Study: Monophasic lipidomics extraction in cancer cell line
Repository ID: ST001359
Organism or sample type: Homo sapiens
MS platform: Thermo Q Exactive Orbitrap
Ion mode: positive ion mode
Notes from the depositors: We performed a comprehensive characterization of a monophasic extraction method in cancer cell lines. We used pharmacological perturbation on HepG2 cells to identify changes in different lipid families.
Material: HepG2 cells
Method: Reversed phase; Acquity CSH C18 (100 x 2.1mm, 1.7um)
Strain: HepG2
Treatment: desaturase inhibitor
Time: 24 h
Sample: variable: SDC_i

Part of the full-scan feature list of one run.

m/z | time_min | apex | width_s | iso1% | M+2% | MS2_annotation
801.9996 | 0.58 | 6.6e6 | 4 | - | - |
780.1118 | 0.58 | 6.6e6 | 5 | - | - |
654.1120 | 0.58 | 6.6e6 | 5 | - | - |
876.6878 | 0.58 | 6.6e6 | 5 | - | - |
873.7926 | 0.58 | 6.6e6 | 5 | - | - |
632.0992 | 0.58 | 6.5e6 | 4 | - | - |
785.4898 | 0.58 | 6.5e6 | 5 | - | - |
769.1050 | 0.58 | 6.5e6 | 4 | - | - |
824.2633 | 0.58 | 6.5e6 | 6 | - | - |
1176.1226 | 0.58 | 6.5e6 | 4 | - | - |
951.5881 | 0.58 | 6.5e6 | 6 | - | - |
769.2296 | 0.58 | 6.4e6 | 5 | - | - |
662.9171 | 0.58 | 6.4e6 | 5 | - | - |
654.2124 | 0.58 | 6.4e6 | 5 | - | - |
889.4097 | 0.58 | 6.4e6 | 4 | - | - |
851.3854 | 0.58 | 6.4e6 | 5 | - | - |
835.1444 | 0.58 | 6.3e6 | 6 | - | - |
1002.6187 | 0.58 | 6.3e6 | 6 | - | - |
964.8834 | 0.58 | 6.3e6 | 5 | - | - |
975.1023 | 0.58 | 6.3e6 | 4 | 181 | - |
926.4301 | 0.58 | 6.2e6 | 4 | - | - |
953.2560 | 0.58 | 6.2e6 | 4 | 109 | - |
933.4360 | 0.58 | 6.1e6 | 4 | - | - |
658.5149 | 0.58 | 6.1e6 | 6 | - | - |
876.1126 | 0.58 | 6.1e6 | 4 | - | - |
882.4034 | 0.58 | 6.0e6 | 4 | - | - |
835.3949 | 0.58 | 6.0e6 | 5 | - | - |
813.0063 | 0.58 | 6.0e6 | 6 | 143 | - |
763.7276 | 0.58 | 5.9e6 | 6 | - | - |
890.3025 | 0.58 | 5.9e6 | 4 | - | - |
920.8568 | 0.58 | 5.9e6 | 5 | - | - |
982.4415 | 0.58 | 5.9e6 | 4 | 182 | - |
838.5211 | 0.58 | 5.9e6 | 4 | - | - |
1052.6495 | 0.58 | 5.9e6 | 6 | - | - |
1063.3213 | 0.60 | 1.4e7 | 6 | 120 | - |
1019.1281 | 0.60 | 9.7e6 | 5 | 166 | - |
982.6069 | 0.60 | 9.7e6 | 5 | 106 | - |
1184.5269 | 0.60 | 9.7e6 | 5 | - | - |
1166.9204 | 0.60 | 9.3e6 | 4 | - | - |
975.6027 | 0.60 | 9.1e6 | 5 | - | - |
1158.1113 | 0.60 | 9.0e6 | 4 | - | - |
901.4143 | 0.60 | 8.9e6 | 5 | - | - |
1184.7276 | 0.60 | 8.5e6 | 5 | - | - |
960.7606 | 0.60 | 8.4e6 | 4 | - | - |
1193.3322 | 0.60 | 8.0e6 | 5 | - | - |
1149.1055 | 0.60 | 7.9e6 | 6 | - | - |
1140.5005 | 0.60 | 7.8e6 | 4 | - | - |
1166.2156 | 0.60 | 7.8e6 | 6 | 106 | - |
1184.3264 | 0.60 | 7.6e6 | 5 | - | - |
863.9657 | 0.60 | 7.5e6 | 5 | - | - |
968.2654 | 0.60 | 7.4e6 | 4 | - | - |
1149.3060 | 0.60 | 7.3e6 | 5 | - | - |
1140.7021 | 0.60 | 7.1e6 | 4 | - | - |
1158.3118 | 0.60 | 6.8e6 | 4 | - | - |
946.0854 | 0.60 | 6.6e6 | 4 | - | - |
763.4767 | 0.60 | 6.2e6 | 5 | - | - |
1129.1935 | 0.60 | 6.0e6 | 6 | 287 | - |
1175.3205 | 0.60 | 5.9e6 | 4 | - | - |
1193.5325 | 0.60 | 5.9e6 | 4 | - | - |
258.1099 | 0.63 | 2.4e8 | 3 | 9 | - |
280.0926 | 0.70 | 9.8e7 | 4 | 9 | - | C8H20NO6P [M+Na]+
296.0667 | 0.70 | 4.8e7 | 5 | - | - | C8H20NO6P [M+K]+
348.0803 | 0.70 | 2.0e7 | 3 | - | - |
330.0738 | 0.70 | 9.2e6 | 9 | 10 | 12 |
374.0378 | 0.72 | 1.4e7 | 5 | 11 | 4 |
352.0558 | 0.72 | 9.0e6 | 6 | 11 | - |
260.0276 | 0.72 | 6.2e6 | 6 | - | - |
242.9261 | 0.74 | 6.9e6 | 5 | - | - |
428.0693 | 0.84 | 6.9e7 | 7 | 20 | 39 |
390.1133 | 0.84 | 3.0e7 | 9 | - | - |
392.1100 | 0.84 | 9.4e6 | 9 | 20 | - |
817.1752 | 0.84 | 6.3e6 | 6 | 43 | 77 |
477.2183 | 0.91 | 1.0e7 | 10 | 24 | 34 |
491.2338 | 0.91 | 7.7e6 | 10 | 26 | 30 |
435.2149 | 0.93 | 1.0e7 | 8 | 24 | 6 |
282.2793 | 1.63 | 6.4e6 | 9 | 20 | 2 | C18H36NO+
496.3404 | 1.89 | 1.2e8 | 8 | 28 | 5 | LPC 16:0, C24H50NO7P [M+H]+
454.2934 | 1.97 | 1.3e7 | 8 | 25 | 4 | LPE 16:0, C21H44NO7P [M+H]+
522.3561 | 2.03 | 2.3e7 | 9 | 30 | 6 | LPC 18:1, C26H52NO7P [M+H]+
480.3095 | 2.13 | 1.0e7 | 8 | 27 | 5 | LPE 18:1, C23H46NO7P [M+H]+
269.0997 | 2.21 | 1.1e7 | 8 | 19 | 4 |
524.3719 | 2.80 | 4.4e7 | 7 | 30 | 6 | LPC 18:0, C26H54NO7P [M+H]+
482.3249 | 2.94 | 2.9e7 | 7 | 26 | 5 |
371.1016 | 3.25 | 6.2e6 | 7 | 32 | 17 |
554.1769 | 3.25 | 2.2e7 | 7 | 52 | 37 |
417.3369 | 3.94 | 1.1e7 | 7 | 30 | 5 | Tigogenin, C27H44O3 [M+H]+
628.1955 | 4.35 | 5.8e7 | 5 | 59 | 45 |
367.3364 | 4.52 | 8.0e6 | 5 | 30 | 4 |
391.2846 | 4.64 | 9.7e7 | 5 | 27 | 4 |
478.3894 | 4.64 | 2.3e7 | 5 | 33 | 6 |
413.2662 | 4.64 | 2.0e7 | 4 | 27 | 4 |
492.4049 | 4.64 | 1.0e7 | 6 | 34 | 6 |
803.5436 | 4.64 | 7.5e6 | 4 | 53 | 15 |
702.2141 | 5.36 | 8.4e7 | 4 | 66 | 53 |
1006.6628 | 5.51 | 1.6e7 | 4 | 66 | 25 |
934.6417 | 5.77 | 9.0e6 | 3 | 62 | 22 |
776.2327 | 6.29 | 8.5e7 | 4 | 72 | 60 |
1169.7163 | 6.30 | 1.2e7 | 4 | 65 | 25 |
838.5600 | 6.42 | 6.6e6 | 6 | 51 | 15 |
675.5437 | 6.49 | 1.1e8 | 4 | 42 | 10 | C37H75N2O6P [M+H]+
